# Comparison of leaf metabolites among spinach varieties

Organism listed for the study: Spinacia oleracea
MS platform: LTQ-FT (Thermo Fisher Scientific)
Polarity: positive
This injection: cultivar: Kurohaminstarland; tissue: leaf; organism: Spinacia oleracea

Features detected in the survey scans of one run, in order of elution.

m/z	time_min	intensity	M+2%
599.410	50.87	2.2e4	-
635.431	50.87	1.3e4	-
376.030	50.90	2.6e4	-
609.264	50.90	2.3e4	-
583.415	50.90	1.3e4	-
188.019	50.90	1.2e4	-
784.522	50.90	8.6e3	-
392.294	50.93	8.7e3	-
1054.852	50.93	5.2e3	-
784.571	50.96	3.0e4	-
1200.766	50.99	2.3e4	-
781.558	50.99	6.9e3	-
617.405	50.99	5.6e3	-
810.937	50.99	5.4e3	-
236.184	51.02	4.6e4	-
1214.782	51.02	1.7e4	-
188.021	51.02	8.7e3	-
378.046	51.02	6.6e3	-
810.454	51.02	5.1e3	-
757.557	51.04	4.8e4	-
756.523	51.04	9.3e3	-
304.637	51.04	5.2e3	-
1287.171	51.07	1.2e4	-
1105.668	51.07	1.2e4	-
381.035	51.10	1.9e4	-
968.593	51.13	1.3e4	-
810.379	51.13	7.3e3	-
266.232	51.15	2.0e4	-
619.436	51.18	4.5e4	-
1100.714	51.18	2.4e4	-
601.425	51.18	2.3e4	-
249.181	51.18	2.2e4	-
376.031	51.18	2.1e4	-
394.324	51.18	1.5e4	-
202.433	51.18	1.4e4	-
380.023	51.18	8.3e3	-
539.622	51.21	1.5e4	-
394.319	51.21	1.1e4	-
235.165	51.23	2.0e4	-
618.421	51.23	9.9e3	-
304.144	51.26	1.9e4	-
607.251	51.26	1.7e4	-
609.319	51.26	8.5e3	-
785.574	51.26	7.6e3	-
202.431	51.29	1.4e4	-
646.251	51.32	1.7e4	-
202.432	51.32	1.6e4	-
303.640	51.35	4.2e4	-
1495.717	51.35	1.5e4	-
1126.688	51.35	7.5e3	-
303.654	51.38	5.9e3	-
303.649	51.41	3.9e4	-
303.651	51.41	3.9e4	-
303.642	51.41	3.4e4	-
724.371	51.41	2.3e4	-
202.433	51.41	2.0e4	-
780.527	51.41	1.9e4	-
249.181	51.41	1.9e4	-
1083.686	51.41	1.6e4	-
382.029	51.41	1.5e4	-
623.287	51.41	9.8e3	-
378.047	51.41	6.2e3	-
645.247	51.44	3.8e4	-
732.563	51.44	1.3e4	-
1215.564	51.47	4.2e4	51
629.274	51.47	2.5e4	-
655.277	51.47	1.2e4	-
188.019	51.47	1.2e4	-
1124.616	51.47	1.2e4	-
303.635	51.47	8.8e3	-
841.466	51.49	2.0e4	-
394.313	51.49	9.5e3	-
304.149	51.55	4.3e4	-
1120.730	51.55	1.1e4	-
785.555	51.57	6.5e3	-
608.257	51.60	1.1e4	-
117.590	51.63	5.5e3	-
778.548	51.65	2.0e4	-
1132.739	51.65	9.6e3	-
1288.175	51.65	8.2e3	-
1106.672	51.68	1.1e4	-
610.268	51.68	7.3e3	-
667.607	51.71	1.3e4	-
784.619	51.71	6.0e3	-
810.400	51.71	5.7e3	-
956.632	51.74	2.6e4	-
381.035	51.74	2.0e4	-
188.019	51.74	1.3e4	-
758.561	51.74	8.6e3	-
189.018	51.74	7.5e3	-
378.029	51.76	3.3e4	-
394.327	51.76	1.1e4	-
403.312	51.76	8.4e3	-
728.523	51.76	8.4e3	-
380.041	51.76	7.6e3	-
1084.693	51.79	8.2e3	-
829.509	51.79	7.4e3	-
811.920	51.82	9.7e3	-
824.554	51.82	7.6e3	-
1139.586	51.85	6.5e3	-
1103.703	51.85	5.7e3	-
382.029	51.87	1.6e4	-
608.267	51.87	7.4e3	-
469.354	51.90	1.5e4	-
378.046	51.90	7.6e3	-
643.588	51.93	3.4e4	-
1286.169	51.93	1.4e4	-
810.883	51.93	7.3e3	-
376.032	51.99	3.6e4	-
188.019	51.99	1.0e4	-
379.038	52.04	5.0e4	-
553.261	52.04	1.2e4	-
188.020	52.04	1.2e4	-
764.531	52.04	1.1e4	-
810.399	52.04	1.0e4	-
1101.723	52.04	8.9e3	-
1287.172	52.07	1.5e4	-
1121.642	52.10	1.1e4	-
352.244	52.10	9.1e3	-
700.536	52.10	8.6e3	-
810.879	52.10	7.1e3	-
236.179	52.10	6.2e3	-
785.482	52.10	4.8e3	-
117.590	52.10	4.5e3	-
235.165	52.13	1.7e4	-
783.466	52.13	1.5e4	-
718.599	52.13	8.1e3	-
607.264	52.16	1.2e4	-
780.526	52.16	1.2e4	-
742.539	52.16	6.5e3	-
1103.704	52.16	5.6e3	-
1125.622	52.16	4.8e3	-
617.420	52.19	2.7e4	-
599.410	52.19	2.1e4	-
419.294	52.19	1.8e4	-
1123.614	52.19	1.4e4	-
1105.668	52.19	1.2e4	-
304.641	52.19	1.2e4	-
1084.690	52.19	9.2e3	-
584.416	52.19	8.5e3	-
1215.786	52.19	7.9e3	-
619.436	52.22	1.7e4	-
1201.768	52.22	1.1e4	-
784.470	52.22	5.6e3	-
117.590	52.22	4.6e3	-
610.212	52.25	5.7e3	-
377.033	52.25	4.3e3	-
583.414	52.28	2.4e4	-
799.440	52.28	1.2e4	-
541.282	52.28	9.7e3	-
189.019	52.28	4.1e3	-
377.041	52.31	5.6e4	-
379.038	52.31	4.5e4	-
601.425	52.31	2.4e4	-
249.181	52.31	1.9e4	-
585.431	52.31	1.8e4	-
778.511	52.31	1.6e4	-
683.074	52.31	1.2e4	-
553.261	52.31	1.1e4	-
1126.688	52.31	1.1e4	-
612.208	52.31	6.1e3	-
208.039	52.31	4.9e3	-
1102.729	52.31	3.9e3	-
666.604	52.34	3.2e4	-
266.232	52.34	1.4e4	-
402.811	52.34	1.0e4	-
1124.617	52.34	9.1e3	-
810.902	52.34	8.2e3	-
304.637	52.34	5.7e3	-
570.326	52.34	5.5e3	-
235.182	52.37	2.7e4	-
188.019	52.37	9.9e3	-
610.304	52.37	4.0e3	-
189.018	52.40	8.3e3	-
304.645	52.40	6.7e3	-
236.184	52.46	5.2e4	-
607.255	52.46	4.9e4	-
1123.742	52.52	5.0e3	-
378.026	52.55	1.9e4	-
376.044	52.55	1.7e4	-
380.039	52.55	6.7e3	-
235.165	52.62	1.5e4	-
799.440	52.62	1.1e4	-
1106.672	52.62	8.6e3	-
1125.614	52.62	5.1e3	-
1139.588	52.62	4.2e3	-
778.511	52.65	9.1e3	-
810.378	52.65	7.4e3	-
377.041	52.68	5.6e4	-
783.466	52.68	1.0e4	-
280.248	52.68	6.2e3	-
236.184	52.71	5.1e4	-
1101.721	52.71	7.9e3	-
304.645	52.81	4.6e3	-
610.260	52.81	3.9e3	-
382.029	52.85	1.3e4	-
540.946	52.88	2.0e4	-
1215.783	52.88	8.0e3	-
699.595	52.88	7.7e3	-
1218.776	52.88	7.6e3	-
